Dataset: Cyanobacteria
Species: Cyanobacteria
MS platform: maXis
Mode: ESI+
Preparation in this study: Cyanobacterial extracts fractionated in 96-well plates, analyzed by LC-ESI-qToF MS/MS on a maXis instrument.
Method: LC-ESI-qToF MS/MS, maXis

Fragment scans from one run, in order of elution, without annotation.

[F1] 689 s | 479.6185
strong (>30%): 251.161 441.297
medium (5-30%): 116.052 123.133 135.003 139.081 141.123 171.021 184.131 191.148 226.954 252.169 254.137 260.019 315.141 342.267 367.421 442.307 477.225 477.286 477.312 477.479

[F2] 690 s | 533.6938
strong (>30%): 226.950 284.291 421.155 530.527 531.347 531.389 531.531
medium (5-30%): 122.096 210.116 223.175 268.302 318.788 343.983 358.148 418.322 430.924 449.223 453.779 469.337 471.833 491.357 530.230

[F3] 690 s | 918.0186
strong (>30%): 226.951 362.930 445.156 883.537 885.513 886.521
medium (5-30%): 122.098 265.952 298.292 301.113 494.561 495.570 515.229 519.237 593.280 594.284 802.464 826.494 858.484 884.527 887.510 900.536

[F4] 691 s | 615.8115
strong (>30%): 207.098 293.206 341.245
medium (5-30%): 149.134 173.079 208.103 226.951 236.215 275.194 279.193 291.188 292.205 301.208 304.270 305.275 319.261 447.377 487.348 555.445 583.347 613.341 613.445

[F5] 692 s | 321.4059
strong (>30%): 164.149 184.891 197.079 224.124 252.880 279.186 319.137 319.216
medium (5-30%): 136.080 212.241 250.162 251.078 319.172 319.271

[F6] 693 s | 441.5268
strong (>30%): 315.156 371.158 438.497 439.234 439.510
medium (5-30%): 107.068 150.123 201.051 215.056 231.078 277.182 304.998 307.871 309.993 362.941 373.227 399.246 438.168 438.238 438.784 439.147 439.293

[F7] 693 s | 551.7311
strong (>30%): 122.100 130.158 131.172 137.056 155.071 186.095 195.054 203.067 237.177 246.818 269.306 279.193 280.994 281.242 416.264 481.256 483.275 495.439 508.545 547.491 548.362 548.595

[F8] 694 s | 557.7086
strong (>30%): 226.952 279.191
medium (5-30%): 150.127 157.109 159.118 162.996 167.129 219.124 230.132 279.226 280.194 302.217 307.234 309.279 447.171 520.434 544.349 554.372 554.418 555.269 555.408 555.424

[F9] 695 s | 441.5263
strong (>30%): 199.073 257.228 294.196 315.151 326.212 367.279 371.176 371.240 386.305 394.896 396.424 401.275 438.237 438.502 439.241 439.300 439.507
medium (5-30%): 331.194 374.159

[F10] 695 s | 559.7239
strong (>30%): 279.193 280.197 557.422
medium (5-30%): 130.163 132.983 219.137 219.181 248.140 265.257 266.851 301.215 307.216 321.219 337.129 338.182 357.162 358.265 421.167 447.366 461.271 491.207 515.324

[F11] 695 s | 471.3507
strong (>30%): 116.048 172.114 173.116 189.014 226.952 265.966 268.048 271.984 288.034 469.179 469.327 469.391
medium (5-30%): 133.084 158.968 177.091 200.946 227.950 234.036 268.024 268.853 286.037 401.934

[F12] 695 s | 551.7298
strong (>30%): 279.192 481.268 505.425 508.547
medium (5-30%): 150.122 226.256 226.942 228.960 255.295 260.933 265.981 273.255 284.293 356.080 447.274 483.342 492.535 509.545 527.357 543.389 548.613 549.394

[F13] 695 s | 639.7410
strong (>30%): 153.089 207.095 215.114 219.140 246.158 247.129 247.178 255.238 273.184 275.133 283.257 333.163 333.205 401.961 431.907 527.457 553.287 597.486 598.501 637.270 637.467 637.515

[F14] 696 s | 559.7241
strong (>30%): 184.887 204.067 216.927 217.106 226.950 279.192 280.202 281.292 282.277 287.961 335.301 385.171 393.174 445.189 492.389 501.240 515.337 517.447 519.555 557.312 557.421 557.491

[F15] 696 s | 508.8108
strong (>30%): 147.117 150.134 173.069 254.139 254.289 256.265 256.307 284.291 324.357 355.190 371.155 430.523 438.229 441.290 442.163 453.789 469.333 487.413 492.555 493.559 505.542 507.262

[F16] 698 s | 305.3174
strong (>30%): 132.140 204.075 212.233 244.193 285.182 303.108 303.142 303.189

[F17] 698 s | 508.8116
strong (>30%): 129.990 215.785 216.098 226.947 227.124 254.286 255.285 268.291 282.315 284.294 286.307 309.373 371.164 381.175 382.181 437.256 439.142 441.299 451.785 464.415 471.105 505.538

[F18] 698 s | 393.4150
strong (>30%): 186.011 189.158 190.974 191.026 194.088 216.927 226.945 228.953 234.121 259.033 259.911 323.196 326.211 326.884 345.199 349.190 390.955 391.096 391.163 391.194

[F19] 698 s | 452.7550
strong (>30%): 61.950 149.027 181.119 185.897 228.263 231.177 293.175 381.373 382.300 385.302 386.307 413.274 434.253 449.699 450.218 451.215
medium (5-30%): 385.176

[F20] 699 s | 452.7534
strong (>30%): 111.040 141.127 171.004 189.087 239.143 287.053 300.984 315.153 329.085 343.020 371.160 382.294 383.294 385.201 385.304 393.255 414.277 436.478 450.256 450.294 450.746 451.218

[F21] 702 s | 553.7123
strong (>30%): 256.262 282.318 483.266 508.542 509.549 550.630 551.354 551.631
medium (5-30%): 162.938 210.046 213.163 254.285 269.097 287.144 315.924 357.417 488.242 492.552 510.563 511.534 536.477 551.295

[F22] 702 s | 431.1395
strong (>30%): 226.951
medium (5-30%): 127.073 150.125 151.135 158.964 227.079 227.954 252.878 294.942 295.938 311.293 311.319 312.298 331.189 362.933 365.184 367.110 415.258 429.189 429.284 429.315 429.381

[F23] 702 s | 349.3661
strong (>30%): 82.958 177.088 226.947 281.261 346.759 347.151 347.166 347.176 347.220

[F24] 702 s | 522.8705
strong (>30%): 98.109 184.884 200.107 210.113 254.284 270.318 271.316 294.960 300.967 307.239 370.250 409.710 455.309 456.314 457.223 461.389 483.342 486.894 519.565 520.370 521.186 521.307

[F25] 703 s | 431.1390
strong (>30%): 226.952
medium (5-30%): 142.176 150.129 156.990 158.964 175.960 185.150 227.954 228.948 244.966 294.929 311.298 320.877 332.041 334.235 362.927 364.330 365.234 375.198 416.278 429.239 429.323

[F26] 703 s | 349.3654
strong (>30%): 142.122 213.013 218.154 221.845 289.242 333.744 347.144 347.170 347.208 347.262 347.342

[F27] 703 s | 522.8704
strong (>30%): 144.078 145.104 150.120 218.166 221.079 243.054 270.283 273.153 298.357 356.767 385.175 389.188 390.866 393.892 441.293 456.320 503.302 504.309 518.313 519.561 520.572 521.308

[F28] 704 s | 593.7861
strong (>30%): 227.196 236.176 237.182 251.161 265.172 268.296 281.171 282.315 315.191 319.149 332.183 386.238 389.855 447.909 448.238 456.314 516.451 525.291 562.389 590.437 591.387 591.477

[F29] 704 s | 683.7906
strong (>30%): 107.964 150.133 231.093 247.135 247.160 273.180 278.978 279.194 311.300 313.229 328.192 335.155 345.025 355.078 362.927 373.209 437.182 439.152 454.383 645.326 679.964 681.545

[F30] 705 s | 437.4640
strong (>30%): 132.090 158.963 207.096 218.922 268.195 313.145 315.109 371.163 371.953 373.163 434.206 435.143 435.378
medium (5-30%): 188.990 300.970 321.155 349.128 434.247 434.289 434.371 435.270 435.757
